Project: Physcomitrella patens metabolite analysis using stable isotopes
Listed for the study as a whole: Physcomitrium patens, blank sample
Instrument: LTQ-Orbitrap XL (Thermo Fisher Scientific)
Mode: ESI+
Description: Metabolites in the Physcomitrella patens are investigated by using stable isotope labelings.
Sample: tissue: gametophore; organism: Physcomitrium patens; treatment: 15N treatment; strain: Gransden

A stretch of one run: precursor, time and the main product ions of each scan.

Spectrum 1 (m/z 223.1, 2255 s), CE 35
strong (>30%): 207.1
medium (5-30%): 209.0

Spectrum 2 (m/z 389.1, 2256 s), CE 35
strong (>30%): 297.0
medium (5-30%): 149.1 166.9 223.1 371.2
weak (<5%): 281.1 325.1 343.2 370.3

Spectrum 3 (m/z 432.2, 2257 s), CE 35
strong (>30%): 387.1
medium (5-30%): 281.1 344.2 369.2
weak (<5%): 267.1 343.1 351.3 414.4 415.3

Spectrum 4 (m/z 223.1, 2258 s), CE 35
strong (>30%): 207.1
medium (5-30%): 183.0 208.1 209.0

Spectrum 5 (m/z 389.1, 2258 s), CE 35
strong (>30%): 296.9
medium (5-30%): 149.1 371.0
weak (<5%): 133.1 167.0 223.1 280.9 343.2

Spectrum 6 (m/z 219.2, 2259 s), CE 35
strong (>30%): 219.2
medium (5-30%): 161.2 163.3 191.2
weak (<5%): 78.0 87.0 92.1 107.1 119.8 121.1 134.2 135.2 145.0 147.1 149.1 159.2 162.6 173.1 175.2 177.2 178.1 179.0 192.2 198.3 201.1 203.1 207.0 209.9

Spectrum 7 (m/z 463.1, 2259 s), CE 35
strong (>30%): 422.1 444.8 445.4
medium (5-30%): 207.1 223.0 297.0 370.8 399.5 417.2 420.6 427.1 438.9 439.7
weak (<5%): 166.7 169.2 187.0 191.0 193.1 207.9 209.2 234.4 256.3 285.4 298.1 309.3 341.1 345.4 352.8 381.1 403.4 436.0 437.7 442.2 448.1 453.8

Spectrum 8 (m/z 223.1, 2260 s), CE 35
strong (>30%): 207.1
medium (5-30%): 183.0 208.1 209.0

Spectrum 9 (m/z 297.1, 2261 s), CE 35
strong (>30%): 281.1
weak (<5%): 279.2

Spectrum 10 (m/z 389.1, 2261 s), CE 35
strong (>30%): 297.0
medium (5-30%): 149.1 166.9 223.1 371.2
weak (<5%): 133.2 281.2 325.2 370.5

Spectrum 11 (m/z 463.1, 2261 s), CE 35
strong (>30%): 422.2 444.7
medium (5-30%): 297.0 371.0 427.3 439.0 439.8 445.4 446.2
weak (<5%): 131.2 194.1 195.2 213.1 223.2 225.0 263.3 380.9 399.4 417.1 428.6 430.9 434.2 436.7 437.9 446.8 453.6

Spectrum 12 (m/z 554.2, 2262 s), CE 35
strong (>30%): 371.0 535.7
medium (5-30%): 223.1 355.2 491.2 495.1 512.9 516.4 518.4 519.0 534.5 536.5 537.1
weak (<5%): 210.1 239.3 269.3 277.3 319.3 325.2 334.3 385.3 395.5 407.0 413.4 415.3 416.0 433.1 481.6 496.7 509.1 513.6 522.1 533.5

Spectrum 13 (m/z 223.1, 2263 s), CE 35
strong (>30%): 207.1
medium (5-30%): 182.9 208.1 209.1

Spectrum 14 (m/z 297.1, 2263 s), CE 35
strong (>30%): 281.1

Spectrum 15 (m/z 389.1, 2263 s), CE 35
strong (>30%): 296.9
medium (5-30%): 149.0 167.0 371.1
weak (<5%): 133.1 223.1 281.2 370.5

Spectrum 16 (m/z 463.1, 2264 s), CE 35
strong (>30%): 422.1 444.9
medium (5-30%): 193.2 370.9 416.9 427.2 439.1 439.9
weak (<5%): 149.2 209.2 210.1 281.0 297.1 302.5 399.1 403.4 420.6 429.0 442.4 453.8

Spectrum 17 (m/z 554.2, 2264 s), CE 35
strong (>30%): 371.0 536.5
medium (5-30%): 221.0 314.6 340.4 444.5 475.3 509.4 512.5 517.9 519.0 522.1 525.2 530.3 535.0 535.9 537.4
weak (<5%): 223.2 224.4 239.4 339.3 354.9 379.5 391.2 403.0 418.8 428.9 435.7 452.3 456.6 461.5 477.1 482.1 491.7 510.3 531.2

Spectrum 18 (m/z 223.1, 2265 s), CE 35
strong (>30%): 207.1
medium (5-30%): 183.0 208.1 209.1

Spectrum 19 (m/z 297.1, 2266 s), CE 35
strong (>30%): 281.1

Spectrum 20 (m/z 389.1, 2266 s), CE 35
strong (>30%): 297.0
medium (5-30%): 149.1 166.9 223.2 281.2 371.0
weak (<5%): 133.0 325.0 343.3

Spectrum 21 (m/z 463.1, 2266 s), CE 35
strong (>30%): 422.2 445.0
medium (5-30%): 208.1 297.1 370.9 399.3 400.2 438.9 444.0 446.3
weak (<5%): 193.4 207.1 209.0 223.2 403.4 421.0 426.8 429.0 439.8 445.7 453.9 458.3 462.8

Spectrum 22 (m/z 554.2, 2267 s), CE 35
strong (>30%): 371.0 535.9
medium (5-30%): 500.8 508.2 517.7 518.6
weak (<5%): 228.1 255.6 355.0 405.1 407.4 412.2 416.1 423.3 427.7 434.2 441.1 444.9 447.0 473.1 478.2 481.9 511.1 513.3 521.6 536.7 538.9 554.1

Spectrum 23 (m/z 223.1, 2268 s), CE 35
strong (>30%): 207.0
medium (5-30%): 183.0 208.1 209.1

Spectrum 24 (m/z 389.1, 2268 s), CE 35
strong (>30%): 296.9
medium (5-30%): 149.1 166.9 223.1 371.0
weak (<5%): 133.1 281.1

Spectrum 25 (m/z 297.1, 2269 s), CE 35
strong (>30%): 281.1

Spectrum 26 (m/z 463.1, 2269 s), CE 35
strong (>30%): 422.2 444.9
medium (5-30%): 193.2 296.9 371.1 428.9 438.9 439.6
weak (<5%): 148.5 167.0 208.2 223.2 239.1 281.2 355.2 381.2 399.0 416.7 442.2 445.8 451.7 463.0

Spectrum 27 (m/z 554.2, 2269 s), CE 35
strong (>30%): 371.1 518.5 536.0
medium (5-30%): 237.4 271.2 291.3 335.3 355.2 395.2 403.1 419.2 473.3 491.4 501.6 509.4 512.9 519.2 535.4 536.7 537.5 553.8
weak (<5%): 223.4 255.0 301.1 315.4 327.3 366.6 421.9 438.5 444.3 458.1 463.5 470.0 494.4 516.5 538.2

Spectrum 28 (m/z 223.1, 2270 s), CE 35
strong (>30%): 207.0
medium (5-30%): 183.0 208.1 209.1

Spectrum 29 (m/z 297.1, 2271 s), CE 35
strong (>30%): 281.1

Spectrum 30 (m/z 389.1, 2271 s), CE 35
strong (>30%): 296.9
medium (5-30%): 149.2 167.0 223.2 370.9
weak (<5%): 133.2 281.2

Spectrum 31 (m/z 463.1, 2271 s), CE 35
strong (>30%): 422.2 445.0
medium (5-30%): 149.1 223.2 297.1 416.3 417.4 427.3 439.5 442.5 445.6
weak (<5%): 192.9 194.0 195.1 207.1 208.2 209.3 281.1 292.3 308.7 327.3 340.5 351.1 371.1 381.1 382.1 398.9 400.0 403.2 418.3 434.4 438.1 438.9 440.4 443.5 454.0

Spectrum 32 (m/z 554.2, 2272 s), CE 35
strong (>30%): 371.1 519.0 535.8
medium (5-30%): 299.7 355.1 403.0 426.5 472.6 508.5 516.0 518.2 524.5 536.8 544.9 554.0
weak (<5%): 176.3 194.6 209.3 210.1 214.4 282.9 288.5 296.5 300.5 310.3 314.0 315.2 413.2 424.8 445.0 463.3 494.0 507.7 513.2 526.4 527.5

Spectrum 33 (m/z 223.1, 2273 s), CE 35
strong (>30%): 207.1
medium (5-30%): 182.9 208.1 209.1

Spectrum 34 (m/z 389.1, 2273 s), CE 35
strong (>30%): 297.0
medium (5-30%): 149.1 167.0 223.2 370.9
weak (<5%): 133.1 281.1 343.2

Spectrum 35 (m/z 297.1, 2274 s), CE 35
strong (>30%): 281.1

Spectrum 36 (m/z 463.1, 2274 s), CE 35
strong (>30%): 422.2 445.1
medium (5-30%): 370.9 417.2 421.6 439.7 444.2
weak (<5%): 133.1 207.1 208.1 223.2 239.2 245.3 281.1 283.0 293.3 296.9 376.3 398.4 399.1 418.2 428.9 429.6 437.1 438.8 446.3

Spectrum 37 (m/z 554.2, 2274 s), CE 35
strong (>30%): 371.0 535.2 536.3
medium (5-30%): 355.4 367.2 423.6 512.5 513.2 518.1 519.0
weak (<5%): 223.3 316.3 327.4 354.8 406.4 425.3 429.3 480.3 481.5 489.9 508.2 523.1 525.6 530.2 537.8

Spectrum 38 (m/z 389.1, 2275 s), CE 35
strong (>30%): 297.0
medium (5-30%): 149.1 167.0 370.9
weak (<5%): 223.1 281.1

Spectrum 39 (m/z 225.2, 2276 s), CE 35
strong (>30%): 100.1
medium (5-30%): 143.2 184.1 209.1
weak (<5%): 83.1 207.1 211.1

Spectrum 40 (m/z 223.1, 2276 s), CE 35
strong (>30%): 207.1
medium (5-30%): 209.0
